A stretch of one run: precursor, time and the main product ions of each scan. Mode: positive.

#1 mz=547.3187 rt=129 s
538.972 33
538.083 15
530.322 63
529.417 100
528.751 41
512.326 35
511.228 22
503.381 20
502.412 11
501.379 10
489.461 19
487.277 27
483.312 14
471.435 10
470.430 11
459.535 17
449.191 21
427.258 25
417.274 41
359.224 9
319.364 9
123.059 9

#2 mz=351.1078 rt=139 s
333.255 100
319.158 10
315.322 10
309.350 4
307.227 6
305.317 18
293.274 10
291.196 15
289.320 5
277.241 4
273.237 10
263.236 7
251.285 6
249.267 5
219.184 5
197.110 4
193.129 5
189.041 4
179.165 4
153.121 7
125.123 3
123.151 9

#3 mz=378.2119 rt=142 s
361.227 100
360.279 87
346.158 25
343.075 22
332.251 10
315.153 15
264.123 10
248.093 31
171.140 13
159.057 11
157.040 47
155.160 11
142.110 13
141.043 27
123.058 30
115.089 42
113.047 31
111.063 24
101.141 17
99.007 55
97.042 39
95.096 14

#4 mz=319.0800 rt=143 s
302.121 100
301.190 48
300.270 6
291.213 4
283.257 7
277.239 3
273.248 7
261.241 4
259.215 4
243.250 4
169.183 4
158.121 3
157.134 7
123.135 4
99.061 4
97.106 3

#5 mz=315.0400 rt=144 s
315.036 100
300.110 1
299.101 1
297.123 5
287.139 8
285.088 1
283.010 11
270.113 1
269.128 5
255.112 4
253.134 1
227.118 3
219.039 4
189.029 1
118.987 2

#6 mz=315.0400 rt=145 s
298.232 5
297.146 100
296.298 4
287.157 55
282.977 27
269.232 7
255.193 5

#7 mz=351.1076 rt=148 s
334.196 6
333.233 100
323.292 5
319.047 37
315.158 9
309.270 7
305.253 16
301.151 6
293.172 9
291.261 14
289.185 5
273.111 41
263.189 8
255.100 8
251.162 6
218.272 6
197.122 9
193.211 6
177.141 5
137.118 4
123.115 12
109.139 5

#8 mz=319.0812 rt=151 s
302.168 75
301.100 100
291.106 12
283.342 19
277.243 14
275.060 6
273.166 39
261.162 15
259.248 15
227.169 19
223.117 8
193.127 6
179.148 6
168.999 10
165.186 9
158.126 13
156.992 27
149.184 6
115.116 9
109.115 7
99.111 20
97.136 9

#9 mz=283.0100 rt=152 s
265.180 46
247.202 5
241.115 5
239.136 18
237.299 7
225.221 6
223.198 4
221.195 14
209.078 4
195.104 21
177.081 100
169.102 4
133.044 96
123.074 5
89.092 67

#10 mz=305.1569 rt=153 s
305.161 100
288.189 3
287.192 25
277.072 4
273.057 15
269.237 4
263.293 3
259.114 6
247.118 3
245.125 6
233.144 2
227.107 10
217.154 1
213.079 3
205.234 2
195.247 1
191.186 2
179.146 1
177.190 2
165.140 2
151.136 2
123.017 2

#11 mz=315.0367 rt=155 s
298.200 3
297.188 35
287.212 15
283.841 4
283.010 100
269.183 5
255.177 3
233.153 3
219.099 7
211.073 4

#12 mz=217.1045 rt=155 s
200.190 9
199.196 83
189.172 53
185.162 4
176.105 18
174.205 7
173.053 100
159.184 41
158.107 26
157.148 35
155.177 47
152.032 7
149.098 5
135.155 7
129.072 4
125.106 9
121.058 30
119.154 17
107.119 12
103.012 4
95.115 9

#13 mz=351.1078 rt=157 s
333.204 13
293.135 29
291.156 36
291.120 43
263.162 15
263.125 23
255.099 15
249.146 17
237.110 89
223.094 13
221.117 13
197.057 23
193.084 21
186.994 13
186.912 48
181.084 17
179.068 17
165.052 14
155.047 37
137.058 23
123.042 100
104.992 22

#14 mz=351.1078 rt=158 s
333.228 100
319.096 51
307.172 20
293.151 53
291.168 80
279.195 12
277.238 12
273.226 39
269.033 54
263.177 47
255.204 18
251.245 33
249.263 32
237.112 70
235.121 14
221.177 12
209.177 12
193.038 31
179.063 21
177.108 11
137.028 17
123.029 38

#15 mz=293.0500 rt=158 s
275.112 74
261.063 84
260.326 13
247.230 4
243.030 15
235.177 7
233.135 19
215.083 100
211.054 4
205.198 14
197.086 43
193.143 3
179.079 4
177.134 5
165.142 3
129.040 12
123.073 6

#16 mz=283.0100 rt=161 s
283.011 100
265.103 1
209.078 2
195.099 1
177.112 1
133.086 4
123.041 1

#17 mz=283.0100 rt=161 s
265.145 85
264.298 6
251.165 9
247.275 7
241.225 5
239.263 14
237.164 22
225.041 14
223.121 16
221.164 12
209.098 27
205.235 6
195.096 40
179.133 10
177.117 100
169.177 11
153.030 5
151.190 5
135.066 7
133.050 81
123.058 14
89.041 49

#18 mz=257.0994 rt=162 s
257.099 100
240.281 5
239.133 62
238.261 8
229.288 6
225.223 12
221.194 6
215.116 6
213.108 14
212.047 8
211.208 25
199.256 6
197.151 12
196.210 5
183.153 5
181.064 5
175.008 30
173.090 7
169.114 9
167.187 4
159.094 33
155.045 5

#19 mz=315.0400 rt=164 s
298.163 26
297.145 100
296.291 6
287.184 51
283.059 92
279.281 5
271.081 6
269.145 17
256.167 3
255.108 19
233.053 11
227.097 11
219.164 4
211.127 7
187.139 8
183.154 8
182.229 3
181.133 5
169.144 6

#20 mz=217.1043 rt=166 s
217.106 25
199.151 69
198.205 12
189.211 47
185.109 9
183.205 11
181.191 5
176.127 10
175.146 48
173.089 100
171.201 13
161.099 16
159.082 10
158.172 9
157.140 10
155.155 22
147.141 10
145.143 6
143.151 6
135.074 9
125.105 6
95.079 7

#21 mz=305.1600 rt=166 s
288.142 23
287.206 100
277.292 8
273.095 16
269.143 11
263.162 19
261.128 14
259.244 32
247.132 17
245.107 43
241.046 7
231.025 9
227.033 15
223.056 8
217.202 11
205.186 9
191.074 21
189.171 7
179.071 6
177.096 8
175.151 8
123.142 6

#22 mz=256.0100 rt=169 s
239.190 100
238.201 67
237.215 87
228.191 7
224.198 18
223.233 7
221.178 6
220.185 13
219.165 14
213.160 5
210.234 15
209.163 20
200.203 5
197.166 11
196.120 33
195.122 38
183.176 6
181.120 19
167.174 11
137.104 11
125.062 5
123.144 12

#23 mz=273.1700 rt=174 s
256.112 49
255.183 100
245.189 9
241.067 12
237.103 6
231.081 22
229.238 7
227.107 33
215.133 17
213.169 13
211.151 6
209.182 7
191.130 4
187.123 5
173.146 5
171.187 5
169.165 5
159.145 6
147.127 6
145.086 5
137.083 5
125.007 4

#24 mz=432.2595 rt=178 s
416.227 94
415.238 100
401.280 6
398.260 18
397.246 14
389.184 7
387.377 14
382.216 7
375.275 16
373.210 24
345.282 9
335.165 7
333.268 6
323.028 11
321.047 12
311.309 5
307.230 5
303.287 12
285.193 7
227.146 6
123.142 10
99.123 8

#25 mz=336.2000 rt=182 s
319.145 55
318.221 100
317.348 15
308.205 7
301.189 12
300.211 13
294.214 6
292.106 6
290.171 10
285.263 6
278.235 7
277.251 17
276.155 9
248.266 8
222.213 15
189.221 6
125.108 5
123.155 11
121.102 5
115.060 7
113.043 8
101.058 8

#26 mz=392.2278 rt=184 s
375.191 100
374.275 63
373.405 21
357.304 29
341.306 9
337.054 92
332.337 13
329.183 13
280.282 9
262.260 11
171.072 7
157.100 25
153.164 7
149.076 8
141.182 9
125.114 8
123.147 10
115.140 17
113.074 27
111.146 7
101.139 9
99.048 22

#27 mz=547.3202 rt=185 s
530.432 60
529.394 100
528.524 17
515.412 13
512.339 23
511.443 11
503.388 6
501.548 7
489.517 13
488.881 11
487.251 26
473.429 7
471.424 7
459.282 23
427.101 11
417.335 44
401.306 7
374.288 7
359.291 7
357.275 6
341.247 6
211.155 6

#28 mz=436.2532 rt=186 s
419.222 100
418.286 90
417.355 34
401.214 72
400.416 11
391.314 12
377.206 13
376.319 17
375.425 19
373.343 21
348.308 12
321.240 20
306.269 19
251.234 11
157.112 34
141.018 23
123.139 32
115.138 13
113.048 24
111.053 12
99.033 30
97.063 20

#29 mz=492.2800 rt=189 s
492.284 100
475.229 71
474.342 75
473.401 17
457.179 29
455.976 7
433.314 10
432.314 20
429.193 8
417.141 8
404.309 10
391.349 7
362.212 37
181.211 8
171.132 7
157.058 12
152.978 8
141.148 8
123.069 14
115.138 13
113.105 11
111.014 11

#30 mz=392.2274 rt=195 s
375.170 100
374.251 65
373.312 19
357.254 28
356.247 10
334.273 8
332.243 14
329.215 12
280.331 8
262.226 8
187.064 8
171.138 9
157.003 24
149.017 9
127.132 8
125.139 9
123.026 13
113.085 27
111.147 12
101.109 8
99.137 25
97.064 14

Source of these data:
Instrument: LTQ Velos ETD
Method: LC-MS/MS lipidomics positive mode
Run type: pooled QC
Title: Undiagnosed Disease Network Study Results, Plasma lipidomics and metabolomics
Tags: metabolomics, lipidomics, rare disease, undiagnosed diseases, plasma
